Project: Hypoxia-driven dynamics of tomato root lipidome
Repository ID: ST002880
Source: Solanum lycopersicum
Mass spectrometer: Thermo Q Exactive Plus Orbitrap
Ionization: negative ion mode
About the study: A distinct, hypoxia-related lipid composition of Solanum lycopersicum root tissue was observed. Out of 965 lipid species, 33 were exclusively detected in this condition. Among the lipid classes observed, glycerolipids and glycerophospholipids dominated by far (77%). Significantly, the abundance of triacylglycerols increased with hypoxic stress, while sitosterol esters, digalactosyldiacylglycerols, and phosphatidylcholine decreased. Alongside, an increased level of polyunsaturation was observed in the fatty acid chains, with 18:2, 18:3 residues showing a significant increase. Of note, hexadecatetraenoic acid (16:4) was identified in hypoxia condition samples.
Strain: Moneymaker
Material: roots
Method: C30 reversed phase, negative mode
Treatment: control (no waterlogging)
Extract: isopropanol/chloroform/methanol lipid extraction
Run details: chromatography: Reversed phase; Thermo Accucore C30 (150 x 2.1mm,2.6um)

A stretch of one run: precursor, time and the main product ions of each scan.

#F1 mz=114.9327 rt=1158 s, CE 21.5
68.9942: 16, 70.9114: 4, 97.9298: 11, 99.9243: 61, 114.9327: 100

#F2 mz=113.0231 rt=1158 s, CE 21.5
68.9942: 100

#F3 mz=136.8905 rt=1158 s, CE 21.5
93.0331: 18, 109.0283: 1, 126.0679: 2, 136.8905: 100

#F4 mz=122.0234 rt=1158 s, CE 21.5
51.4617: 3, 52.1159: 3, 55.3803: 3, 59.9253: 3, 61.3392: 3, 69.6900: 33, 69.6943: 13, 76.8271: 3,
78.2608: 4, 94.0285: 32, 95.8189: 4, 114.6015: 3, 122.0235: 100

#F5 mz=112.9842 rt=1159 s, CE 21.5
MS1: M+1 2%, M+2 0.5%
68.9942: 100, 112.9842: 10

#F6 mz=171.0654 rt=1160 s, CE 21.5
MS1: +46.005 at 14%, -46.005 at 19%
59.0125: 6, 109.0642: 11, 111.0801: 11, 127.0752: 100, 127.1119: 11, 171.0653: 46

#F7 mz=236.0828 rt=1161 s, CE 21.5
91.9300: 26, 103.9188: 35, 135.9930: 11, 174.0087: 30, 176.0243: 71, 178.0400: 100, 203.9405: 28, 204.9385: 18,
236.0833: 26

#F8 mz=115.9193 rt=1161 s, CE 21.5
70.3512: 2, 70.3556: 1, 99.9244: 12, 115.9194: 100

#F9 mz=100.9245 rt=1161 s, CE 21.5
99.9244: 29, 100.8988: 1, 100.9246: 29, 100.9321: 100, 100.9622: 1

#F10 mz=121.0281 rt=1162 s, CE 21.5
55.3022: 2, 74.7111: 2, 94.0283: 8, 97.2657: 5, 111.3410: 2, 121.0282: 100

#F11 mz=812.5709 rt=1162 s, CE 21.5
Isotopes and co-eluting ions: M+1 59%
100.9321: 14, 115.9194: 38, 158.9745: 100, 766.5632: 6

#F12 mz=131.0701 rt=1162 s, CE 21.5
60.9182: 4, 67.9694: 5, 69.0328: 4, 85.0274: 4, 85.0642: 16, 87.0437: 43, 90.0647: 4, 98.9373: 5,
99.9244: 41, 113.9249: 100, 131.0699: 28

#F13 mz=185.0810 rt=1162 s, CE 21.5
59.0122: 4, 78.0321: 4, 123.0802: 14, 125.0959: 16, 138.8894: 7, 139.8881: 5, 140.8988: 66, 141.0908: 66,
156.8938: 100, 159.1223: 4, 167.0701: 6, 185.0811: 47

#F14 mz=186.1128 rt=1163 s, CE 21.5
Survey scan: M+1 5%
125.0959: 65, 142.0941: 3, 142.8974: 11, 158.8920: 20, 186.1127: 100

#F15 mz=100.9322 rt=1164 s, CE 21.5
70.9198: 2, 100.9321: 100

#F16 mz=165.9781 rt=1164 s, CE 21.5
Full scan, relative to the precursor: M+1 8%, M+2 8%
57.9743: 1, 122.0603: 1, 134.0059: 1, 165.9781: 100

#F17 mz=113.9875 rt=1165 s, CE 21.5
68.9942: 100, 69.9976: 92, 97.9298: 23, 113.9875: 21

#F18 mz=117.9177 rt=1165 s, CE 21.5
99.9243: 100, 100.9244: 16, 101.9228: 4, 117.9178: 36

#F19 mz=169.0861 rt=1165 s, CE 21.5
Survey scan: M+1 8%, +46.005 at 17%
70.9145: 16, 71.0487: 11, 97.0643: 5, 125.0596: 10, 125.0959: 100, 169.0860: 53

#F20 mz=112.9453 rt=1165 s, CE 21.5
68.9942: 100

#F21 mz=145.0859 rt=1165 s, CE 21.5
83.0487: 4, 99.9242: 6, 100.9322: 68, 101.9324: 8, 115.9194: 100, 116.9195: 11

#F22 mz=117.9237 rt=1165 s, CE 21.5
99.9243: 59, 100.9244: 10, 101.9229: 3, 117.9273: 100

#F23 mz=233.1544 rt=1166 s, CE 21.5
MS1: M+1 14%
83.0486: 2, 97.0643: 1, 159.0652: 2, 163.7977: 1, 188.9419: 1, 200.9394: 1, 201.9400: 1, 233.1542: 100

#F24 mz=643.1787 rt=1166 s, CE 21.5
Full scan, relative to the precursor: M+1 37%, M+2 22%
100.9322: 21, 115.9193: 51, 158.9745: 100

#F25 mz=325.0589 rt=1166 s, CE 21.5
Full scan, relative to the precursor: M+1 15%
69.0048: 49, 131.8753: 3, 162.0246: 29, 163.0325: 12, 325.0588: 100

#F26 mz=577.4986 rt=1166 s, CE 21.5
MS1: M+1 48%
285.1461: 1, 307.1288: 1, 353.2055: 1, 577.4989: 100

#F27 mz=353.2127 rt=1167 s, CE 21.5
200.0735: 2, 347.2082: 2, 353.2124: 100

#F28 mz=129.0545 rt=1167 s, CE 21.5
84.9370: 34, 85.0279: 100, 99.9243: 72, 101.0229: 40, 129.0545: 28

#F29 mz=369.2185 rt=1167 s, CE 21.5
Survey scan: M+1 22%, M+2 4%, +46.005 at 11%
51.0594: 11, 70.8972: 71, 233.1662: 78, 295.1818: 100

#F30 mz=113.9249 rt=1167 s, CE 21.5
68.9942: 49, 69.9976: 42, 97.9298: 12, 113.9249: 100
